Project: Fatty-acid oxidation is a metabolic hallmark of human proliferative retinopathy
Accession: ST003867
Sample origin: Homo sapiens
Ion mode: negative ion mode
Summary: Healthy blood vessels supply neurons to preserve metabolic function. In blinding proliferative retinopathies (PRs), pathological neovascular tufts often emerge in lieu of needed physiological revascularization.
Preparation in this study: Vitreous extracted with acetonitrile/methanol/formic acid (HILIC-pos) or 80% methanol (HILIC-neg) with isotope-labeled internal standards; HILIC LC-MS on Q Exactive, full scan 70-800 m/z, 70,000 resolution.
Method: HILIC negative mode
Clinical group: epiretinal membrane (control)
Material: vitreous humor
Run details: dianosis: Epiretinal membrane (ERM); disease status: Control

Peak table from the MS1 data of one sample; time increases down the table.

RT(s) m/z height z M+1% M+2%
137 254.961 2.5e5 - - -
137 365.110 2.3e5 - - -
137 312.988 1.9e5 - - -
137 404.105 1.9e5 - - -
137 141.001 1.7e5 - - -
138 127.001 6.8e5 - - -
139 330.998 2.2e5 - - -
139 168.963 1.4e6 1 2 -
139 232.925 9.3e5 - - -
139 247.041 6.8e5 - - -
139 156.944 2.4e5 - - -
139 119.035 5.6e5 - - -
139 246.940 5.1e5 - - -
139 246.995 1.9e5 - - -
139 169.963 1.8e5 - - -
140 88.040 1.1e6 - - -
140 100.934 9.5e5 - - -
140 249.038 2.5e5 - - -
140 201.989 2.4e5 - - -
140 345.014 2.1e5 - - -
140 101.024 8.2e5 - - -
140 173.958 1.2e6 - - -
140 146.966 2.8e5 - - -
141 174.955 8.3e5 - - -
141 267.036 6.6e5 - - -
141 71.014 3.8e5 - - -
141 119.017 1.1e6 - - -
141 129.019 2.6e5 - - -
142 155.947 3.4e5 - - -
142 253.021 1.5e6 - - -
142 175.035 3.6e5 - - -
142 76.970 1.8e6 - - -
142 131.091 1.3e6 - - -
142 117.001 2.0e5 - - -
143 90.986 8.8e5 - - -
143 274.060 3.4e5 - - -
143 130.092 1.7e5 - - -
143 188.978 1.6e5 - - -
143 212.067 8.6e5 - - -
144 213.075 4.6e5 - - -
144 119.017 1.1e6 - - -
144 123.012 8.8e5 - - -
144 160.912 2.9e5 - - -
144 156.013 1.1e6 - - -
144 101.024 5.9e5 - - -
144 179.048 2.2e5 - - -
144 95.980 1.9e5 - - -
145 123.012 7.0e5 - - -
146 129.019 2.0e5 - - -
146 201.038 1.8e5 - - -
146 123.012 7.6e5 - - -
146 121.030 3.2e5 - - -
146 173.009 1.9e5 - - -
147 239.023 4.3e5 - - -
147 359.120 4.3e5 1 9 -
147 175.036 3.1e5 - - -
147 110.993 1.9e5 - - -
147 76.970 1.6e6 - - -
147 309.171 1.8e5 - - -
147 184.096 1.6e5 - - -
147 85.029 1.6e5 - - -
147 161.046 1.5e6 1 8 -
147 304.053 5.7e5 - - -
147 326.146 1.8e5 - - -
147 198.075 1.5e5 - - -
148 221.012 9.0e5 - - -
148 225.062 7.1e5 - - -
148 318.069 3.6e5 - - -
148 283.164 1.9e5 - - -
148 138.020 1.8e5 - - -
148 283.139 4.0e5 - - -
148 261.059 3.8e5 - - -
148 175.036 3.0e5 - - -
148 241.082 2.4e5 - - -
148 284.268 1.5e5 - - -
148 342.159 1.7e6 1 15 -
148 356.175 1.1e6 1 19 -
148 199.171 1.5e5 - - -
149 179.065 3.3e5 - - -
149 181.060 5.1e5 - - -
149 76.970 1.4e6 - - -
149 240.081 1.2e6 - - -
149 283.114 9.7e5 - - -
150 201.026 2.2e5 - - -
150 123.012 6.3e5 - - -
150 179.063 2.7e5 - - -
150 265.148 1.5e5 - - -
150 152.044 4.4e5 - - -
150 214.079 2.5e5 - - -
151 212.067 1.2e6 - - -
151 310.126 3.4e5 - - -
151 112.052 2.5e5 - - -
151 232.979 4.0e5 - - -
151 158.912 3.6e5 - - -
151 131.066 2.2e5 - - -
152 90.986 7.5e5 - - -
152 514.303 2.3e5 - - -
152 174.962 1.9e5 - - -
152 212.067 1.2e6 - - -
152 109.996 2.4e5 - - -
